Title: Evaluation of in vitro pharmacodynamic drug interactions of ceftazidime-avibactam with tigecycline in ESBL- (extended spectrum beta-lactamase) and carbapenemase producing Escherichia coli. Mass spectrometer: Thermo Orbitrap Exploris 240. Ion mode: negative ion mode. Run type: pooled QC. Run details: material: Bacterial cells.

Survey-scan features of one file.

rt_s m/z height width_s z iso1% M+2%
82 309.175 2.8e5 11 - - -
82 166.055 2.6e5 21 - - -
82 240.101 2.0e5 6 - - -
82 204.089 1.7e5 16 - - -
82 397.227 1.5e5 12 - - -
82 230.105 1.4e5 7 - - -
82 160.052 1.1e5 16 - - -
82 218.105 1.1e5 6 - - -
82 181.052 1.1e5 5 - - -
83 239.096 1.9e5 4 - - -
83 185.071 7.6e4 4 - - -
83 109.041 1.9e6 4 - - -
83 91.030 1.8e6 4 - - -
83 133.052 1.7e6 4 - - -
83 130.041 1.4e6 4 - - -
83 118.041 1.3e6 4 - - -
83 124.052 1.0e6 4 - - -
83 147.068 1.0e6 4 - - -
83 148.052 5.2e5 4 - - -
83 177.078 3.4e5 7 - - -
83 134.060 3.1e5 6 - - -
83 106.056 2.8e5 4 - - -
83 135.068 2.5e5 4 - - -
83 142.041 2.0e5 6 - - -
83 225.111 1.9e5 4 - - -
83 81.046 1.9e5 4 - - -
83 315.254 1.4e5 5 - - -
83 94.041 1.3e5 6 - - -
83 215.105 1.2e5 7 - - -
83 214.093 1.0e5 11 - - -
83 111.056 9.6e4 12 - - -
83 349.169 9.1e4 3 - - -
83 164.066 8.8e4 5 - - -
83 121.030 8.6e4 7 - - -
83 115.051 8.2e4 5 - - -
84 700.487 7.1e5 24 - - -
84 673.965 4.0e5 22 - - -
84 715.003 2.2e5 17 - - -
84 694.473 1.3e5 17 - - -
84 688.985 1.2e5 12 - - -
84 735.509 1.0e5 11 - - -
84 74.025 9.8e4 9 - - -
84 247.059 8.5e4 14 - - -
84 258.958 7.8e4 11 - - -
84 338.964 7.6e4 11 - - -
84 183.011 7.5e4 12 - - -
84 94.981 4.2e5 21 - - -
84 155.108 4.1e5 4 - - -
84 352.214 3.2e5 39 - - -
84 156.002 1.5e5 21 - - -
84 221.031 1.2e5 14 - - -
85 239.129 4.1e5 4 - - -
85 319.232 2.4e5 13 - - -
85 672.455 2.2e5 21 - - -
85 341.196 1.7e5 14 - - -
85 337.185 1.6e5 12 - - -
85 334.939 1.4e5 12 - - -
85 293.891 1.1e5 12 - - -
85 353.180 9.2e4 9 - - -
85 227.165 7.8e4 11 - - -
86 105.046 4.3e5 2 - - -
86 263.129 3.5e5 4 - - -
86 169.124 2.4e5 4 - - -
86 149.047 2.2e5 8 - - -
86 160.063 1.8e5 8 - - -
86 674.467 1.7e5 13 - - -
86 298.025 1.3e5 11 - - -
86 397.333 1.1e5 9 - - -
86 133.041 9.1e4 7 - - -
86 367.359 8.9e4 16 - - -
86 121.089 7.7e4 33 - - -
86 163.063 1.1e6 2 - - -
86 132.057 1.1e6 3 - - -
86 159.068 8.4e5 4 - - -
86 305.216 8.2e5 13 1 20 -
86 82.041 6.6e5 6 - - -
86 116.026 5.0e5 2 - - -
86 144.057 4.0e5 8 - - -
86 161.083 4.0e5 4 - - -
86 150.067 3.3e5 4 - - -
86 173.084 3.3e5 11 - - -
86 185.083 2.6e5 4 - - -
86 108.057 2.3e5 2 - - -
86 190.074 2.2e5 16 - - -
86 699.980 2.2e5 21 - - -
86 299.259 2.0e5 10 - - -
86 202.074 1.8e5 18 - - -
86 187.063 1.8e5 10 - - -
86 164.047 1.6e5 4 - - -
86 188.058 1.5e5 10 - - -
86 187.082 1.3e5 8 - - -
86 214.110 1.0e5 11 - - -
86 191.094 1.0e5 19 - - -
86 178.062 9.9e4 13 - - -
86 253.121 9.8e4 11 - - -
86 245.029 9.8e4 14 - - -
86 164.083 8.0e4 10 - - -
86 285.243 7.3e4 8 - - -
87 201.113 7.4e5 4 - - -
87 323.169 2.4e5 11 - - -
87 307.159 1.6e5 9 - - -
87 321.175 1.4e5 5 - - -
87 695.476 7.6e4 15 - - -
87 686.972 5.4e5 21 - - -
87 210.079 3.8e5 11 - - -
87 280.132 1.2e5 12 - - -
87 254.116 1.2e5 17 - - -
87 193.023 1.0e5 18 - - -
87 237.113 9.4e4 5 - - -
87 369.302 8.8e4 21 - - -
87 113.024 8.8e4 4 - - -
87 351.135 8.2e4 3 - - -
87 603.353 7.1e4 5 - - -
88 389.164 2.5e5 4 - - -
88 430.236 1.6e5 3 - - -
88 374.209 1.4e5 5 - - -
88 215.105 1.1e5 8 - - -
88 63.993 1.1e5 19 - - -
88 112.017 7.8e4 17 - - -
88 294.066 7.7e4 4 - - -
89 220.147 1.3e6 4 1 8 -
89 329.153 1.2e6 5 1 21 27
89 375.180 6.4e5 5 1 25 -
89 356.172 4.0e5 6 1 31 -
89 431.211 3.2e5 5 - - -
89 73.295 2.6e5 4 - - -
89 609.341 2.6e5 4 1 41 -
89 427.185 2.2e5 6 - - -
89 391.153 2.2e5 4 - - -
89 713.996 1.9e5 7 - - -
89 283.138 1.7e5 6 - - -
89 192.116 1.3e5 6 - - -
89 443.159 9.8e4 3 - - -
89 156.999 9.7e4 21 - - -
89 586.375 9.6e4 6 - - -
89 327.254 8.0e4 6 - - -
89 73.294 7.9e4 4 - - -
89 687.980 5.0e5 22 - - -
89 271.228 4.6e5 8 - - -
89 467.141 4.4e5 7 1 30 -
89 191.108 4.0e5 4 - - -
89 499.237 2.4e5 6 - - -
89 339.164 1.8e5 6 - - -
89 405.204 1.4e5 4 - - -
89 674.971 1.2e5 19 - - -
89 88.004 8.2e4 6 - - -
89 62.985 8.1e4 17 - - -
89 61.995 7.3e4 21 - - -
90 309.171 2.2e6 5 1 21 -
90 269.212 4.0e5 6 - - -
90 309.153 3.0e5 9 1 29 -
90 233.155 2.1e5 5 - - -
90 211.096 1.8e5 4 - - -
90 117.929 1.8e5 21 - - -
90 225.080 1.4e5 4 - - -
90 210.861 1.1e5 7 - - -
90 114.934 9.6e4 21 - - -
90 692.514 9.4e4 4 - - -
90 283.101 8.8e4 4 - - -
91 101.061 2.2e6 8 - - -
91 133.052 9.6e5 2 - - -
91 131.036 6.5e5 2 - - -
91 69.010 4.4e5 4 - - -
91 713.494 2.4e5 8 - - -
91 98.025 2.3e5 3 - - -
91 170.047 2.2e5 6 - - -
91 341.270 1.1e5 7 - - -
91 96.009 1.1e5 3 - - -
91 176.058 9.6e4 4 - - -
91 208.864 9.4e4 7 - - -
91 189.091 8.2e4 7 - - -
91 74.025 7.4e4 5 - - -
91 174.079 3.1e5 5 - - -
91 199.134 2.7e5 8 - - -
91 257.212 1.1e5 8 - - -
91 708.985 9.2e4 6 - - -
91 61.982 8.2e4 16 - - -
92 92.025 1.4e6 3 - - -
92 109.041 1.2e6 3 - - -
92 91.030 1.2e6 3 - - -
92 118.041 9.4e5 3 - - -
92 132.057 9.1e5 2 - - -
92 130.041 8.6e5 3 - - -
92 120.057 8.3e5 3 - - -
92 121.052 7.9e5 4 - - -
92 124.052 7.7e5 3 - - -
92 147.068 7.7e5 3 - - -
92 163.063 7.5e5 4 - - -
92 99.020 7.3e5 2 - - -
92 68.014 6.4e5 3 - - -
92 159.068 6.4e5 7 - - -
92 66.010 5.4e5 4 - - -
92 67.030 5.4e5 3 - - -
92 122.036 5.0e5 3 - - -
92 243.197 4.8e5 5 1 21 -
92 65.999 4.5e5 3 - - -
92 116.026 4.5e5 3 - - -
92 136.052 4.3e5 8 - - -
92 148.052 3.7e5 3 - - -
92 90.010 3.6e5 3 - - -
92 82.030 3.6e5 5 - - -
92 105.046 3.6e5 3 - - -
92 96.057 3.5e5 8 - - -
92 134.036 3.2e5 3 - - -
92 177.092 2.9e5 5 - - -
92 97.041 2.8e5 5 - - -
92 123.057 2.5e5 5 - - -
92 138.067 2.4e5 5 - - -
92 79.030 2.3e5 4 - - -
92 119.036 2.0e5 7 - - -
92 149.047 2.0e5 3 - - -
92 241.181 1.8e5 5 - - -
92 143.036 1.7e5 4 - - -
92 117.021 1.7e5 2 - - -
92 89.015 1.6e5 4 - - -
92 121.029 1.4e5 6 - - -
92 146.036 1.3e5 5 - - -
92 148.063 1.2e5 4 - - -
92 165.078 1.0e5 6 - - -
92 142.041 8.9e4 4 - - -
92 201.026 7.9e4 4 - - -
92 157.052 8.8e5 6 - - -
92 82.041 7.0e5 4 - - -
92 295.138 3.6e5 7 - - -
92 270.208 3.3e5 3 - - -
92 173.083 3.0e5 7 - - -
92 162.079 2.4e5 11 - - -
92 168.103 2.3e5 2 - - -
92 325.148 1.9e5 7 - - -
92 201.090 1.9e5 16 - - -
92 345.102 1.6e5 4 - - -
92 197.155 1.2e5 11 - - -
92 269.086 1.1e5 4 - - -
92 387.149 9.5e4 2 - - -
92 641.091 8.5e4 6 - - -
92 299.223 7.4e4 3 - - -
93 185.119 8.9e5 4 - - -
93 86.000 2.2e5 23 - - -
93 199.074 2.1e5 10 - - -
93 313.239 1.9e5 4 - - -
93 141.092 1.9e5 7 - - -
93 235.098 1.7e5 6 - - -
93 131.072 1.3e5 9 - - -
93 176.094 7.7e4 16 - - -
94 116.929 1.7e6 6 - - -
94 127.077 1.7e5 6 - - -
94 182.989 1.1e5 24 - - -
94 213.090 1.3e6 5 - - -
94 186.079 1.1e6 6 - - -
94 172.063 1.1e6 6 1 8 -
94 239.129 9.3e5 4 - - -
94 252.101 8.4e5 3 - - -
94 225.090 8.0e5 5 - - -
94 198.079 6.1e5 6 - - -
94 237.090 5.0e5 3 - - -
94 211.074 4.4e5 6 - - -
94 184.063 4.2e5 11 - - -
94 771.518 4.0e5 3 - - -
94 266.116 3.8e5 3 - - -
94 212.094 3.6e5 4 - - -
94 295.155 3.5e5 4 - - -
94 227.105 3.4e5 5 - - -
94 239.105 3.4e5 5 - - -
94 188.094 3.4e5 18 - - -
94 196.063 3.2e5 6 - - -
94 183.068 3.0e5 17 - - -
94 264.100 2.8e5 4 - - -
94 195.139 2.8e5 4 - - -
94 278.116 2.6e5 4 - - -
94 182.047 2.3e5 5 - - -
94 223.074 2.2e5 8 - - -
94 229.084 1.9e5 7 - - -
94 281.122 1.7e5 3 - - -
94 672.957 1.6e5 20 - - -
94 156.057 1.5e5 19 - - -
94 349.133 1.2e5 3 - - -
95 79.944 2.0e6 3 - - -
95 83.058 1.9e6 3 - - -
95 705.471 1.1e6 3 - - -
95 707.487 9.3e5 3 1 29 -
95 731.487 9.0e5 3 1 38 -
95 787.549 8.1e5 3 1 52 -
95 87.045 6.6e5 15 - - -
95 355.195 5.7e5 3 - - -
95 249.153 5.5e5 3 - - -
95 776.552 5.3e5 3 - - -
95 279.160 4.1e5 3 - - -
95 83.058 4.0e5 3 - - -
95 85.949 4.0e5 3 - - -
95 743.487 3.7e5 3 1 46 -
95 79.943 3.3e5 2 - - -
95 305.179 2.6e5 3 - - -
95 281.143 1.9e5 4 - - -
96 255.124 2.2e6 3 - - -
96 206.960 1.3e6 3 - - -
96 327.164 9.9e5 3 - - -
96 341.180 9.7e5 3 - - -
96 665.440 9.1e5 3 - - -
96 763.513 7.5e5 3 - - -
96 109.041 7.3e5 3 - - -
96 196.972 6.6e5 6 - - -
96 273.135 5.0e5 3 - - -
96 789.528 5.0e5 3 - - -
96 285.134 4.1e5 3 - - -
96 277.145 3.7e5 4 - - -
96 321.211 3.0e5 3 - - -
96 291.164 2.6e5 3 - - -
96 229.181 2.4e5 7 - - -
96 239.970 2.3e5 3 - - -
96 205.160 2.1e5 29 - - -
96 285.207 1.5e5 6 - - -
96 205.867 2.1e6 2 - - -
96 149.945 2.0e6 3 - - -
96 248.080 2.0e6 2 - - -
96 125.900 2.0e6 2 - - -
96 181.018 1.9e6 2 - - -
96 187.134 1.8e6 2 - - -
96 200.093 1.7e6 3 - - -
96 728.523 1.6e6 2 1 43 -
96 163.040 1.4e6 2 - - -
96 125.899 1.3e6 2 - - -
96 227.129 1.3e6 2 - - -
96 103.957 1.2e6 3 - - -
96 285.126 1.2e6 2 - - -
96 132.930 1.1e6 2 - - -
96 434.760 1.1e6 2 - - -
96 351.185 1.0e6 2 - - -
96 634.445 1.0e6 3 1 40 -
96 169.087 9.4e5 2 - - -
96 163.077 9.3e5 2 - - -
96 216.994 9.2e5 2 - - -
96 420.745 8.9e5 3 2 46 -
96 730.540 8.6e5 2 1 46 -
96 76.500 8.2e5 2 - - -
96 127.897 7.3e5 2 - - -
96 674.476 7.2e5 4 1 26 -
96 101.025 7.2e5 3 - - -
96 201.150 7.0e5 3 - - -
96 229.145 7.0e5 2 - - -
96 409.237 6.8e5 2 - - -
96 325.812 6.7e5 2 - - -
96 338.774 6.2e5 2 - - -
96 155.072 5.9e5 4 - - -
96 676.492 5.7e5 2 1 31 -
96 217.145 5.5e5 2 - - -
96 257.140 5.4e5 2 - - -
96 241.145 5.3e5 7 - - -
96 187.098 5.2e5 2 - - -
96 197.082 4.8e5 2 - - -
96 211.134 4.7e5 4 - - -
96 632.429 4.7e5 3 - - -
96 379.217 4.5e5 2 - - -
96 421.753 4.3e5 3 - - -
96 842.494 4.2e5 2 - - -
96 215.129 4.2e5 4 - - -
96 201.113 4.2e5 4 - - -
96 205.087 4.0e5 2 - - -
96 353.198 3.5e5 3 - - -
96 256.192 3.5e5 3 - - -
96 225.150 3.3e5 2 - - -
96 231.160 3.2e5 2 - - -
96 325.166 3.2e5 2 - - -
96 704.487 3.1e5 3 - - -
96 870.525 3.1e5 2 1 51 -
96 185.083 3.0e5 5 - - -
96 213.150 3.0e5 3 - - -
96 243.160 2.9e5 2 - - -
96 267.091 2.8e5 4 - - -
96 243.124 2.7e5 4 - - -
96 390.701 2.7e5 2 - - -
96 187.075 2.5e5 4 - - -
96 197.118 2.3e5 3 - - -
96 259.192 2.3e5 2 - - -
96 245.140 2.3e5 3 - - -
96 756.555 2.2e5 3 - - -
96 79.615 2.2e5 2 - - -
96 183.139 2.1e5 3 - - -
96 193.087 2.0e5 4 - - -
96 287.223 2.0e5 3 - - -
96 256.156 1.8e5 2 - - -
96 658.443 1.8e5 4 - - -
96 283.119 1.6e5 4 - - -
96 241.968 1.4e5 6 - - -
97 269.890 2.0e6 3 - - -
97 245.845 1.9e6 3 - - -
97 399.667 1.9e6 3 - - -
97 247.843 1.8e6 3 - - -
97 303.766 1.6e6 3 - - -
97 271.888 1.6e6 3 - - -
97 157.087 1.3e6 3 - - -
97 169.098 1.3e6 3 - - -
97 216.830 1.1e6 3 - - -
97 305.764 1.1e6 3 - - -
97 183.103 1.1e6 3 - - -
97 85.030 1.0e6 3 - - -
97 336.776 1.0e6 3 - - -
97 301.768 9.7e5 3 - - -
97 180.957 8.9e5 2 - - -
97 266.075 8.5e5 3 - - -
97 327.810 8.4e5 3 - - -
